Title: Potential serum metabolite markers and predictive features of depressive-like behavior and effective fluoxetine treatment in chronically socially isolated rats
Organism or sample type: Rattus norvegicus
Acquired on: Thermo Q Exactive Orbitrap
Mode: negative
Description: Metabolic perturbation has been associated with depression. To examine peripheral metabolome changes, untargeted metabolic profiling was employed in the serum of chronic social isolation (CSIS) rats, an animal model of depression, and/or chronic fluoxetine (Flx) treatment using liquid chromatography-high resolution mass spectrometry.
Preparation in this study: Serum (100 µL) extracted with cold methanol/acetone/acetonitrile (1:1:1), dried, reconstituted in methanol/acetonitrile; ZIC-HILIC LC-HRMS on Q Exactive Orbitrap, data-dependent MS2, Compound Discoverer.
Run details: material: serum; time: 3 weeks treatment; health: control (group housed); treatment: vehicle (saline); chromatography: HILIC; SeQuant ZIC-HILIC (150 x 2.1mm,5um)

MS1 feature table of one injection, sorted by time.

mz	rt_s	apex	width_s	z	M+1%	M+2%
280.1037	731	1.8e4	23	-	-	-
145.0993	734	5.2e5	13	-	-	-
284.0985	734	3.8e5	13	-	-	-
299.0470	734	3.1e5	10	-	-	-
61.9883	734	2.9e5	13	-	-	-
189.0136	734	2.6e5	17	-	-	-
235.0671	734	2.6e5	13	-	-	-
72.0092	734	2.0e5	13	-	-	-
176.0306	734	1.6e5	13	-	-	-
256.0915	734	1.3e5	13	-	-	-
147.0310	734	1.0e5	16	-	-	-
196.0549	734	1.0e5	13	-	-	-
133.0155	734	8.5e4	13	-	-	-
77.0287	734	8.0e4	13	-	-	-
161.9949	734	7.6e4	13	-	-	-
89.0028	734	7.0e4	36	-	-	-
262.0541	734	6.6e4	13	-	-	-
216.0241	734	6.1e4	13	-	-	-
176.0208	734	5.4e4	20	-	-	-
171.0784	734	5.1e4	13	-	-	-
250.0933	734	4.8e4	20	-	-	-
163.9920	734	3.0e4	13	-	-	-
102.0208	734	1.9e4	16	-	-	-
128.0729	734	1.8e4	17	-	-	-
114.0291	734	1.4e4	46	-	-	-
83.0144	734	1.4e4	17	-	-	-
216.0492	738	2.7e5	20	-	-	-
176.0571	738	5.1e4	13	-	-	-
159.0309	738	1.7e4	90	-	-	-
137.0418	741	5.3e5	10	-	-	-
89.0225	741	2.7e5	16	-	-	-
86.0001	741	2.1e5	36	-	-	-
200.0183	741	1.1e5	10	-	-	-
247.0936	741	9.0e4	13	-	-	-
222.0000	741	7.0e4	13	-	-	-
219.0990	741	4.4e4	10	-	-	-
115.0049	741	3.6e4	26	-	-	-
540.3302	741	2.4e4	183	1	37	-
160.0626	741	1.8e4	13	-	-	-
136.0385	741	1.8e4	17	-	-	-
227.0106	741	1.7e4	17	-	-	-
203.9371	741	1.2e4	33	-	-	-
165.0316	741	1.1e4	33	-	-	-
248.9605	744	1.1e5	23	-	-	-
73.9707	744	1.1e5	69	-	-	-
89.0157	744	4.8e4	17	-	-	-
308.0985	744	4.2e4	46	-	-	-
452.9227	744	2.5e4	17	-	-	-
89.0426	744	1.6e4	46	-	-	-
89.0070	744	1.4e4	27	-	-	-
118.0061	744	1.2e4	130	-	-	-
126.9062	744	1.1e4	20	-	-	-
171.0284	744	8.3e3	17	-	-	-
61.9883	747	2.5e5	13	-	-	-
201.0387	747	2.5e5	23	-	-	-
129.9769	747	1.1e5	23	-	-	-
384.9355	747	3.5e4	17	-	-	-
360.9742	747	3.0e4	17	-	-	-
89.0143	747	2.9e4	17	-	-	-
428.9614	747	1.3e4	17	-	-	-
132.8691	751	4.3e5	17	-	-	-
134.8663	751	3.3e5	13	-	-	-
162.0782	751	1.9e5	13	-	-	-
235.9264	751	1.7e5	13	-	-	-
128.9609	751	1.3e5	113	-	-	-
136.8644	751	1.1e5	17	-	-	-
155.8753	751	1.1e5	20	-	-	-
307.1146	751	1.1e5	36	1	12	-
157.8731	751	5.2e4	23	-	-	-
146.9842	751	3.5e4	17	-	-	-
362.8754	751	1.7e4	17	-	-	-
159.8704	751	1.6e4	17	-	-	-
295.0908	751	1.5e4	17	-	-	-
130.9588	751	1.5e4	20	-	-	-
394.8905	751	1.3e4	13	-	-	-
180.8794	751	1.0e4	20	-	-	-
163.9093	751	8.8e3	13	-	-	-
269.0877	754	2.3e5	27	1	12	-
227.1042	754	1.3e5	30	-	-	-
89.0026	754	6.6e4	87	-	-	-
247.0436	754	4.4e4	23	-	-	-
92.9286	754	1.5e4	17	-	-	-
238.9499	754	1.3e4	17	-	-	-
240.9467	754	1.1e4	13	-	-	-
300.1928	758	3.2e4	33	-	-	-
400.1120	758	3.2e4	20	-	-	-
102.0289	758	3.1e4	80	-	-	-
281.1075	758	2.0e4	20	-	-	-
185.0575	761	4.1e5	13	-	-	-
225.0500	761	1.8e5	13	-	-	-
141.0681	761	9.2e4	13	-	-	-
378.0510	761	3.2e4	20	-	-	-
99.9267	761	2.7e4	30	-	-	-
429.1246	761	2.6e4	13	-	-	-
858.4582	761	2.0e4	13	-	-	-
378.2414	761	1.8e4	60	-	-	-
139.0048	761	1.8e4	67	-	-	-
129.0400	761	1.6e4	33	-	-	-
166.0519	761	1.3e4	43	-	-	-
244.9683	761	9.0e3	80	-	-	-
175.0868	764	3.6e5	13	-	-	-
132.0808	764	3.4e5	10	-	-	-
126.9372	764	3.1e5	56	-	-	-
157.0628	764	2.7e5	13	-	-	-
237.0843	764	2.4e5	13	-	-	-
86.0002	764	2.2e5	43	-	-	-
149.0465	764	2.1e5	20	1	5	15
220.0943	764	2.0e5	10	-	-	-
147.0310	764	1.8e5	13	-	-	-
175.0733	764	1.6e5	13	-	-	-
133.0154	764	1.6e5	13	-	-	-
210.0657	764	1.6e5	13	-	-	-
114.0573	764	1.2e5	13	-	-	-
117.0206	764	1.0e5	53	-	-	-
221.0127	764	9.2e4	16	-	-	-
243.9680	764	8.7e4	80	-	-	-
310.0634	764	8.2e4	16	-	-	-
264.1200	764	8.1e4	13	-	-	-
66.0097	764	7.6e4	43	-	-	-
439.1534	764	7.4e4	10	-	-	-
136.0343	764	7.3e4	16	-	-	-
259.0657	764	5.7e4	16	-	-	-
286.1020	764	5.7e4	16	-	-	-
232.0473	764	5.5e4	16	-	-	-
258.0499	764	5.0e4	16	-	-	-
320.0184	764	4.8e4	13	-	-	-
73.0297	764	4.4e4	46	-	-	-
361.0224	764	3.8e4	16	-	-	-
150.9989	764	3.6e4	183	-	-	-
171.9479	764	3.6e4	57	-	-	-
187.0425	764	3.3e4	13	-	-	-
138.0320	764	3.2e4	222	-	-	-
148.9921	764	3.0e4	23	-	-	-
205.0360	764	2.3e4	50	-	-	-
141.0205	764	2.1e4	196	-	-	-
88.0046	764	2.1e4	893	-	-	-
230.9972	764	2.1e4	50	-	-	-
163.0622	764	2.0e4	10	-	-	-
117.9300	764	1.9e4	113	-	-	-
324.0938	764	1.7e4	36	-	-	-
77.0155	764	1.4e4	36	-	-	-
119.0264	764	1.3e4	140	-	-	-
159.1037	764	1.3e4	36	-	-	-
135.0212	764	1.3e4	23	-	-	-
97.0053	764	1.0e4	53	-	-	-
286.0601	767	1.5e5	26	1	10	-
129.0206	767	5.9e4	27	-	-	-
144.0313	767	4.8e4	36	-	-	-
93.0101	767	3.8e4	216	-	-	-
89.0327	767	3.0e4	36	-	-	-
191.0569	767	2.9e4	47	-	-	-
226.0837	767	2.6e4	20	-	-	-
152.0033	767	2.2e4	16	-	-	-
284.1251	767	2.1e4	20	-	-	-
124.0416	767	2.0e4	43	-	-	-
303.2330	767	1.9e4	46	-	-	-
127.0048	767	1.8e4	46	-	-	-
174.0576	767	1.4e4	23	-	-	-
172.0989	767	1.4e4	33	-	-	-
122.0342	767	1.2e4	50	-	-	-
253.0566	767	1.1e4	36	-	-	-
233.1549	767	1.0e4	70	-	-	-
210.0706	767	9.7e3	73	-	-	-
146.0259	767	9.6e3	146	-	-	-
139.0162	767	9.4e3	43	-	-	-
246.1095	771	8.1e4	13	-	-	-
171.0419	771	1.5e4	13	-	-	-
354.0894	771	1.1e4	20	-	-	-
233.0280	774	9.2e3	44	-	-	-
354.0460	774	8.8e3	17	-	-	-
61.9882	777	3.6e5	36	-	-	-
97.0127	777	3.4e5	13	-	-	-
269.0877	777	2.1e5	97	-	-	-
73.9708	777	9.8e4	40	-	-	-
632.2044	777	5.2e4	23	-	-	-
129.0206	777	3.9e4	30	-	-	-
832.8748	777	1.4e4	17	-	-	-
142.9829	777	1.2e4	54	-	-	-
387.1148	777	1.1e4	13	-	-	-
802.5610	777	1.0e4	74	-	-	-
401.2153	781	3.5e5	17	1	18	-
268.0859	781	2.4e5	13	-	-	-
178.0729	781	4.9e4	17	-	-	-
250.0181	781	1.9e4	70	-	-	-
564.3306	781	1.3e4	50	-	-	-
306.9992	781	1.3e4	57	-	-	-
129.0570	784	3.1e5	86	-	-	-
233.0782	784	2.3e5	13	-	-	-
303.1310	784	1.9e5	13	1	13	-
296.0863	784	1.7e5	13	-	-	-
549.1669	784	7.1e4	10	-	-	-
364.0740	784	6.0e4	13	-	-	-
172.9587	784	5.9e4	70	-	-	-
220.0079	784	5.8e4	57	-	-	-
262.9895	784	3.8e4	80	-	-	-
242.0521	784	3.6e4	90	-	-	-
280.0284	784	2.7e4	50	-	-	-
266.0880	784	2.6e4	33	-	-	-
530.2559	784	1.7e4	20	-	-	-
267.0721	784	1.6e4	110	-	-	-
235.9538	784	1.1e4	54	-	-	-
164.0477	784	8.5e3	186	-	-	-
89.0475	787	6.4e4	30	-	-	-
215.0334	787	5.5e4	63	-	-	-
307.0645	787	1.8e4	23	-	-	-
309.1303	787	1.6e4	20	-	-	-
529.7547	787	1.4e4	34	-	-	-
265.1039	787	1.1e4	20	-	-	-
308.9960	787	9.8e3	34	-	-	-
180.9245	787	9.0e3	34	-	-	-
236.0778	791	2.5e4	14	-	-	-
77.0153	791	1.1e4	40	-	-	-
174.0028	794	3.3e5	63	-	-	-
235.9263	794	1.5e5	14	-	-	-
71.0139	794	1.3e5	30	-	-	-
293.0811	794	2.5e4	14	-	-	-
126.9063	794	1.1e4	54	-	-	-
405.0001	794	8.9e3	37	-	-	-
165.0315	794	8.6e3	183	-	-	-
86.0002	798	1.9e5	13	-	-	-
312.1301	798	1.4e4	44	-	-	-
275.0317	801	1.6e5	10	-	-	-
314.0186	801	5.5e4	20	-	-	-
246.1096	801	4.3e4	13	-	-	-
296.0081	801	2.1e4	13	-	-	-
336.1410	801	1.8e4	24	-	-	-
127.0047	801	1.0e4	57	-	-	-
342.9572	801	9.0e3	57	-	-	-
61.9883	804	4.1e5	27	-	-	-
239.0345	804	7.3e4	13	-	-	-
428.9614	804	1.1e4	54	-	-	-
77.0155	804	9.7e3	43	-	-	-
171.9873	804	8.7e3	50	-	-	-
217.0832	804	8.4e3	40	-	-	-
696.3273	808	8.6e4	13	2	69	-
260.0885	808	3.4e4	10	-	-	-
241.1308	808	3.3e4	17	-	-	-
286.1770	808	3.0e4	17	-	-	-
147.0423	808	2.6e4	10	-	-	-
218.9638	808	2.6e4	107	-	-	-
300.1200	808	1.8e4	17	-	-	-
666.3204	808	1.5e4	20	-	-	-
213.9111	808	1.1e4	54	-	-	-
91.0294	811	2.0e5	17	-	-	-
89.0471	811	6.4e4	13	-	-	-
146.9842	811	5.0e4	63	-	-	-
188.9870	811	3.2e4	17	-	-	-
89.0073	811	1.6e4	50	-	-	-
591.2685	811	8.8e3	23	-	-	-
630.8028	814	5.3e5	17	2	63	-
580.2784	814	1.7e5	20	2	66	-
648.1993	814	3.8e4	20	-	-	-
360.9741	814	2.3e4	47	-	-	-
162.8950	814	2.2e4	57	-	-	-
197.9638	814	2.2e4	60	-	-	-
187.0088	814	2.1e4	54	-	-	-
121.9453	814	1.7e4	50	-	-	-
208.9351	814	1.6e4	33	-	-	-
337.0129	814	1.6e4	37	-	-	-
452.9222	814	1.2e4	54	-	-	-
232.9249	814	1.2e4	54	-	-	-
114.9354	814	1.0e4	212	-	-	-
394.8906	814	9.9e3	57	-	-	-
172.9865	814	9.7e3	83	-	-	-
61.9883	818	4.2e5	13	-	-	-
73.9708	818	1.1e5	47	-	-	-
248.9605	818	4.5e4	63	-	-	-
307.1144	818	4.3e4	13	-	-	-
292.9865	818	2.8e4	50	-	-	-
641.7942	818	2.4e4	17	-	-	-
160.8979	818	2.3e4	64	-	-	-
101.0254	821	4.0e5	60	-	-	-
132.8691	821	4.0e5	60	-	-	-
775.3620	821	2.1e5	13	2	75	-
217.0301	821	1.9e4	57	-	-	-
211.9140	821	1.7e4	57	-	-	-
177.0129	821	1.0e4	57	-	-	-
61.9883	824	4.2e5	23	-	-	-
146.9671	824	2.9e5	57	-	-	-
86.0002	824	2.0e5	30	-	-	-
118.9054	824	1.4e5	130	-	-	-
71.0139	824	1.3e5	13	-	-	-
66.0097	824	7.4e4	33	-	-	-
258.0385	824	5.7e4	13	-	-	-
119.9483	824	5.1e4	60	-	-	-
129.0206	824	3.9e4	27	-	-	-
162.8401	824	1.4e4	23	-	-	-
175.0062	824	1.2e4	159	-	-	-
269.0254	824	1.0e4	54	-	-	-
259.1197	824	9.8e3	20	-	-	-
164.8919	824	8.8e3	37	-	-	-
243.0985	824	8.6e3	96	-	-	-
126.9372	828	3.6e5	27	-	-	-
129.0570	828	2.9e5	50	-	-	-
89.0466	828	5.4e4	20	-	-	-
224.9998	828	4.3e4	67	-	-	-
161.0577	828	3.7e4	17	-	-	-
160.8431	828	1.5e4	30	-	-	-
266.0881	828	1.2e4	30	-	-	-
101.0254	831	3.9e5	13	-	-	-
333.0594	831	1.6e5	13	-	-	-
273.1205	831	1.1e5	10	-	-	-
89.0155	831	3.1e4	27	-	-	-
110.9866	831	2.3e4	40	-	-	-
75.0090	834	4.7e5	50	-	-	-
89.0476	834	6.5e4	40	-	-	-
438.0757	834	4.5e4	23	-	-	-
243.1715	834	2.9e4	13	-	-	-
414.1147	834	2.3e4	23	-	-	-
402.0259	834	1.9e4	17	-	-	-
482.1020	834	1.5e4	23	-	-	-
145.0994	834	1.2e4	30	-	-	-
118.0605	834	1.1e4	76	-	-	-
83.0144	834	1.1e4	97	-	-	-
160.0229	834	1.0e4	166	-	-	-
180.9245	834	9.8e3	96	-	-	-
588.3310	834	9.6e3	123	-	-	-
161.0466	838	4.1e5	185	-	-	-
559.2039	838	3.2e5	13	1	23	-
370.0884	838	2.7e5	17	1	12	-
346.1272	838	1.7e5	13	1	14	-
627.1918	838	8.9e4	13	-	-	-
292.0725	838	6.6e4	20	-	-	-
356.0988	838	6.1e4	13	-	-	-
168.0440	838	5.2e4	13	-	-	-
319.0913	838	4.4e4	20	-	-	-
75.5269	838	3.7e4	13	-	-	-
695.1795	838	3.0e4	17	-	-	-
78.9581	838	2.9e4	13	-	-	-
294.0690	838	2.5e4	17	-	-	-
186.9235	838	2.4e4	13	-	-	-
448.0314	838	2.3e4	17	-	-	-
171.0074	838	2.1e4	30	-	-	-
188.9216	838	1.7e4	10	-	-	-
277.0542	838	1.3e4	30	-	-	-
386.0624	838	1.2e4	13	-	-	-
549.1741	838	1.0e4	13	-	-	-
201.0388	841	4.4e5	30	1	7	-
163.9093	841	3.4e4	27	-	-	-
152.9970	841	3.3e4	17	-	-	-
142.0520	841	2.4e4	103	-	-	-
251.0772	841	2.2e4	67	-	-	-
143.0724	841	2.0e4	90	-	-	-
165.9068	841	1.7e4	27	-	-	-
89.0420	841	1.6e4	40	-	-	-
77.0157	841	1.2e4	20	-	-	-
671.2174	841	1.1e4	17	-	-	-
180.8796	841	1.1e4	113	-	-	-
78.9593	841	1.1e4	20	-	-	-
199.0230	841	1.0e4	27	-	-	-
191.9947	841	8.9e3	143	-	-	-
135.0213	841	8.8e3	116	-	-	-
187.0231	841	8.5e3	23	-	-	-
155.8753	844	2.0e5	86	-	-	-
157.8732	844	1.0e5	70	-	-	-
129.0206	844	4.0e4	40	-	-	-
159.8705	844	2.9e4	83	-	-	-
155.0474	844	2.5e4	83	-	-	-
204.0486	844	2.5e4	27	-	-	-
185.0131	844	2.3e4	63	-	-	-
506.0629	844	1.4e4	23	-	-	-
173.9633	844	1.2e4	73	-	-	-
661.3051	844	1.0e4	20	-	-	-
224.0683	844	9.7e3	33	-	-	-
89.0224	848	2.9e5	23	-	-	-
71.0139	848	1.5e5	40	-	-	-
178.8813	848	2.6e4	110	-	-	-
238.9499	848	1.8e4	17	-	-	-
98.9078	848	1.4e4	176	-	-	-
182.9221	848	9.3e3	70	-	-	-
160.0414	848	8.3e3	40	-	-	-
89.0161	851	3.6e4	53	-	-	-
235.9264	854	1.1e5	40	-	-	-
195.9928	854	3.6e4	37	-	-	-
352.8537	854	2.4e4	20	-	-	-
469.7810	854	2.0e4	17	-	-	-
152.0034	854	1.5e4	37	-	-	-
269.0254	854	1.0e4	46	-	-	-
153.0316	854	1.0e4	193	-	-	-
86.0002	857	1.9e5	27	-	-	-
89.0028	857	7.1e4	76	-	-	-
146.9842	857	5.2e4	106	-	-	-
124.0086	857	4.7e4	33	-	-	-
221.0127	857	4.3e4	36	-	-	-
237.0555	857	3.9e4	13	-	-	-
172.9587	857	3.7e4	53	-	-	-
220.0079	857	3.4e4	33	-	-	-
262.9895	857	2.6e4	33	-	-	-
292.9865	857	2.4e4	50	-	-	-
218.9639	857	1.6e4	53	-	-	-
217.9745	857	1.3e4	23	-	-	-
280.0285	857	1.0e4	46	-	-	-
340.9601	857	9.5e3	66	-	-	-
163.0411	857	9.3e3	126	-	-	-
208.9351	857	8.4e3	63	-	-	-
116.9085	861	1.9e5	27	-	-	-
118.9054	861	1.6e5	17	-	-	-
83.0255	861	7.6e4	272	-	-	-
148.9811	861	2.0e4	63	-	-	-
213.9111	861	1.6e4	92	-	-	-
